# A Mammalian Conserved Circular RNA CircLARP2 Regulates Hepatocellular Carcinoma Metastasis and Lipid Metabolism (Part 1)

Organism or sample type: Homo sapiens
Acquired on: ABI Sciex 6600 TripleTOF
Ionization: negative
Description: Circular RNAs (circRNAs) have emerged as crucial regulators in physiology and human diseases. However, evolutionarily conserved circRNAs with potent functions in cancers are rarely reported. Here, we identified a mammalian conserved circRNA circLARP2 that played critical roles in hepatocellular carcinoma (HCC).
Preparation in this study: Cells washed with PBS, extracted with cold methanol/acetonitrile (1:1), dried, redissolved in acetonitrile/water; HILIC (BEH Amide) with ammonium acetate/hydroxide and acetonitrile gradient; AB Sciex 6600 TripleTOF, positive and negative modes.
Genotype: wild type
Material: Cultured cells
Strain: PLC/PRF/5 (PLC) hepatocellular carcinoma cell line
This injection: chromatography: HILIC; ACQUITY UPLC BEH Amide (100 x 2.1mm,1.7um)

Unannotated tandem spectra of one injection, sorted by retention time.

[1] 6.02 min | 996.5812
m/z (Th)	intensity
259.092	5
571.263	2
673.355	2
717.387	5
987.564	2
992.436	2
992.529	13
992.600	7
993.423	5
993.499	5
993.539	7
996.588	100

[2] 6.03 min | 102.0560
m/z (Th)	intensity
61.989	100

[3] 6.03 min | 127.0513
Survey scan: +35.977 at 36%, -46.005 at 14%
m/z (Th)	intensity
44.996	100

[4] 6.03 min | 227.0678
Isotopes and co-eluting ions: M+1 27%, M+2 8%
m/z (Th)	intensity
41.998	12
59.016	35
59.983	12
61.989	12
74.016	12
84.048	12
97.044	24
98.021	12
102.057	100
112.083	12
127.052	12
127.060	12
128.038	47

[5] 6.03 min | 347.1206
m/z (Th)	intensity
59.012	25
74.030	25
88.041	100
99.056	25
128.031	25
131.044	25
144.078	25
145.056	25
145.066	25
155.912	25
156.081	75
201.093	25
213.099	25
230.078	25
242.068	25
243.112	25
255.111	50
257.081	25
287.094	25

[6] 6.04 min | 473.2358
m/z (Th)	intensity
61.984	4
74.021	4
116.071	4
145.065	8
158.092	8
185.065	4
211.118	4
216.094	4
229.128	21
287.142	8
301.137	4
313.107	4
315.189	4
325.188	4
333.055	4
340.139	4
340.159	4
358.156	4
397.204	4
397.226	4
400.242	4
411.195	4
414.224	4
429.202	100
430.196	8
432.937	4
443.218	8
444.230	4
455.205	4
473.233	17

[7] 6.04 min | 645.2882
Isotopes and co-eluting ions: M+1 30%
m/z (Th)	intensity
259.085	3
372.191	3
557.271	43
558.253	6
601.306	100
602.250	3
602.274	8
602.285	6
645.297	48

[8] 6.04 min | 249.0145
m/z (Th)	intensity
45.992	4
61.990	100
62.993	4
100.043	6
164.039	6

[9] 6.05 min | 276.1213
m/z (Th)	intensity
46.993	33
61.983	67
74.026	67
75.008	33
87.053	33
99.056	33
101.070	100
104.035	100
107.016	67
117.016	33
127.044	67
131.038	33
131.047	100
135.028	67
158.088	33
158.102	33
161.056	67
161.061	33
170.094	67
202.078	33

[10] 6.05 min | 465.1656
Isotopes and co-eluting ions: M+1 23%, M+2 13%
m/z (Th)	intensity
46.996	13
113.038	13
148.040	100
149.035	7
159.060	7
174.051	7
187.075	7
196.068	7
201.069	7
216.129	7
228.026	7
245.057	13
262.082	7
315.161	13
345.117	34
465.161	13

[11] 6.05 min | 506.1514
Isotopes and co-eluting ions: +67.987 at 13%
m/z (Th)	intensity
61.986	7
62.994	14
71.010	7
113.023	7
148.045	14
161.038	7
164.037	100
179.057	14
245.061	7
345.122	7
465.146	7

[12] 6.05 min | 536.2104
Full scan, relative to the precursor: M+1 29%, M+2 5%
m/z (Th)	intensity
96.008	5
170.057	7
187.083	5
188.076	5
200.070	5
221.098	7
242.094	5
260.100	9
278.116	5
286.116	7
303.147	9
304.129	5
334.150	14
335.138	12
339.144	7
357.128	7
358.090	5
365.125	5
365.152	12
375.127	9
382.160	5
383.135	7
400.153	5
400.175	9
415.117	7
418.174	5
432.150	14
445.131	7
449.175	24
462.165	7
474.208	7
506.195	100
507.197	7
518.164	9
518.190	12
519.191	7

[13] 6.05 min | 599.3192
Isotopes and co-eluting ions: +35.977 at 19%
m/z (Th)	intensity
119.034	4
143.034	4
161.044	8
164.035	8
179.057	12
193.092	8
303.147	4
328.190	4
378.165	4
384.181	4
414.190	4
428.219	8
484.279	4
497.322	4
506.182	4
536.211	12
536.231	4
548.232	8
548.275	16
556.336	8
569.356	8
581.253	4
599.323	100

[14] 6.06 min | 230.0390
m/z (Th)	intensity
61.981	13
61.989	100
127.049	13
128.036	13
145.062	25
150.018	13

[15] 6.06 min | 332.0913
m/z (Th)	intensity
61.988	6
62.989	24
74.022	12
78.959	30
87.057	6
100.038	18
100.044	6
104.030	6
109.037	12
118.049	24
127.049	38
128.033	12
128.041	6
131.048	18
145.058	100
161.060	18
164.035	30
167.031	6
167.047	12
169.989	6
171.006	12
172.011	18
186.010	6
191.069	18

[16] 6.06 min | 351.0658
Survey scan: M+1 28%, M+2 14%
m/z (Th)	intensity
59.010	4
62.993	27
78.962	4
100.044	11
107.016	4
109.039	4
145.062	15
149.016	4
162.072	4
164.035	100
165.037	4
186.018	4
188.938	8
204.909	8

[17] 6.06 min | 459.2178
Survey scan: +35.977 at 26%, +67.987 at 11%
m/z (Th)	intensity
100.041	33
118.044	67
160.070	67
164.044	100
179.060	33
201.093	33
429.214	100

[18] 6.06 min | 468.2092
m/z (Th)	intensity
114.054	9
118.055	9
126.015	18
127.049	18
144.078	9
153.062	9
164.030	9
184.074	18
200.054	9
211.106	37
212.112	9
224.109	27
226.082	18
226.089	9
238.079	9
256.080	9
281.109	18
281.164	9
327.170	18
342.998	9
349.067	9
349.096	9
349.154	18
383.248	9
394.205	27
438.151	9
438.189	27
438.201	37
450.197	27
450.209	9
468.206	100

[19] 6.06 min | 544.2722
m/z (Th)	intensity
158.092	5
162.078	5
211.110	7
224.096	5
229.135	2
230.104	2
256.084	2
268.168	2
282.152	2
300.170	20
311.667	2
358.170	5
371.208	2
372.189	2
401.027	2
411.176	2
438.198	2
468.191	2
468.218	7
500.247	100
501.241	9
514.266	2
526.243	7
544.272	73

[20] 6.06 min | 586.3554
m/z (Th)	intensity
96.011	7
118.050	7
187.100	7
200.060	14
203.105	7
226.122	7
258.143	7
259.088	7
267.101	14
267.110	7
284.114	7
301.147	7
328.149	7
363.056	7
367.164	7
384.187	29
414.190	7
418.163	7
428.205	29
429.211	14
500.250	14
500.266	7
504.215	22
504.234	29
530.215	7
531.255	7
542.326	73
542.359	22
543.328	7
544.269	14
548.209	7
548.246	100
549.259	14
568.348	7

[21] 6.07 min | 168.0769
m/z (Th)	intensity
71.013	22
80.966	100
121.938	3

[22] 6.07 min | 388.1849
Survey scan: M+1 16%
m/z (Th)	intensity
74.022	50
88.044	75
107.017	25
118.050	25
127.054	50
141.067	25
144.085	75
145.060	50
159.081	50
172.103	25
198.084	25
243.151	50
344.168	100
344.178	25
358.178	50

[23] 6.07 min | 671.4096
m/z (Th)	intensity
89.022	33
145.065	33
279.038	33
371.235	33
385.055	33
528.331	33
627.310	100
641.313	33
641.416	33
653.386	33

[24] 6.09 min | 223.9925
m/z (Th)	intensity
59.012	100
80.970	100

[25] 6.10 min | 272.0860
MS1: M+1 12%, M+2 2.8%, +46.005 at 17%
m/z (Th)	intensity
41.998	5
58.029	5
74.028	37
84.049	5
88.041	5
100.024	10
101.070	5
104.034	100
109.037	5
113.021	5
118.053	20
126.015	5
127.052	59
128.035	20
131.081	5
144.043	5
145.063	75
230.146	5

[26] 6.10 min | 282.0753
m/z (Th)	intensity
72.990	20
74.028	80
93.044	20
104.034	60
109.043	40
118.050	100
137.032	20
145.061	40
155.040	60
155.062	60
181.042	20

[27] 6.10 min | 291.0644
m/z (Th)	intensity
47.967	3
62.992	22
74.023	26
75.009	3
100.046	14
104.037	100
128.036	16
129.040	16
149.014	3
155.042	3
164.043	15
169.071	3
171.052	3
201.049	3

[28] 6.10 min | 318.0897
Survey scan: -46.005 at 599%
m/z (Th)	intensity
74.029	32
118.050	16
120.974	16
131.049	100
143.046	16
153.001	16
159.981	16
161.047	16
161.062	32
165.032	16
175.072	65
191.069	49
217.060	16

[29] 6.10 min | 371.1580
m/z (Th)	intensity
59.015	50
128.030	50
131.044	100
154.062	100
155.049	50
155.942	50
161.051	50
203.097	100

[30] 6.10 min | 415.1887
m/z (Th)	intensity
72.992	58
74.023	19
88.035	19
107.017	19
110.022	19
116.068	19
127.051	19
128.035	78
129.064	19
131.043	19
144.075	19
146.045	19
159.078	39
187.070	19
194.048	19
197.106	58
200.146	19
202.085	39
215.114	100
216.098	39
244.134	19
286.143	78
287.125	19
326.134	19
371.189	19
415.194	97

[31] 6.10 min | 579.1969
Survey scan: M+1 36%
m/z (Th)	intensity
135.026	10
171.076	48
196.058	10
392.157	100
415.177	10
447.173	10
474.156	10
516.946	10
519.195	10
535.242	10

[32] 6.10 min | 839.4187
m/z (Th)	intensity
171.078	5
392.143	5
392.160	11
392.171	5
707.318	5
718.031	5
751.355	11
751.385	5
751.405	5
795.405	22
796.372	5
839.415	100

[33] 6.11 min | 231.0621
m/z (Th)	intensity
41.999	2
42.998	6
61.991	4
72.010	2
74.027	100
78.958	2
100.019	31
104.038	95
109.036	2
130.020	2
130.031	16
144.053	9

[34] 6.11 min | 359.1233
m/z (Th)	intensity
59.011	6
61.989	6
74.023	6
74.028	6
84.009	6
104.034	6
107.019	6
118.044	6
130.078	6
144.117	6
158.124	6
180.062	6
191.065	11
195.038	6
195.060	6
197.064	6
198.066	6
211.077	11
214.192	6
241.129	11
255.071	17
272.091	100
315.127	6
315.204	6

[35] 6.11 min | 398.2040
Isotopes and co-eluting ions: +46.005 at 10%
m/z (Th)	intensity
59.011	6
74.020	6
88.040	100
98.022	6
125.072	6
131.046	6
159.081	18
165.041	6
184.112	41
186.123	12
195.046	6
198.068	6
200.052	6
230.119	12
256.124	6
265.169	12
271.216	6
272.084	12
359.120	6
398.202	49

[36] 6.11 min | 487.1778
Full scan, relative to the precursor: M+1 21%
m/z (Th)	intensity
59.016	22
71.009	7
74.024	7
89.022	29
100.044	29
101.022	14
104.034	100
109.040	7
113.021	29
118.052	7
119.036	29
127.040	7
127.051	22
128.034	7
143.036	7
145.065	91
155.034	7
161.053	29
171.074	7
179.053	85
197.094	36
220.086	7
221.065	7
262.082	7
263.077	22
300.065	7
382.140	22
418.166	14
418.186	7
443.203	7
443.227	7
443.242	7
487.175	7

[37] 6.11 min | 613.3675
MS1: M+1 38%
m/z (Th)	intensity
113.023	50
119.039	50
145.060	100
179.049	50
179.060	100
179.068	100
296.162	50
314.182	50
569.219	50
569.239	50
569.293	100
569.340	50
583.234	50

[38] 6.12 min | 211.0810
m/z (Th)	intensity
78.960	100

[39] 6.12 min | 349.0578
m/z (Th)	intensity
74.024	50
145.097	50
181.048	100
188.942	50

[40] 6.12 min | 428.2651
m/z (Th)	intensity
88.044	100
96.006	33
104.035	33
113.066	33
115.089	33
127.051	33
145.061	33
169.047	33
180.094	33
204.969	33
215.110	33
233.102	33
251.148	33
286.002	33
297.152	33
297.193	67
308.122	33
342.233	33
384.190	33
398.202	33
428.271	33
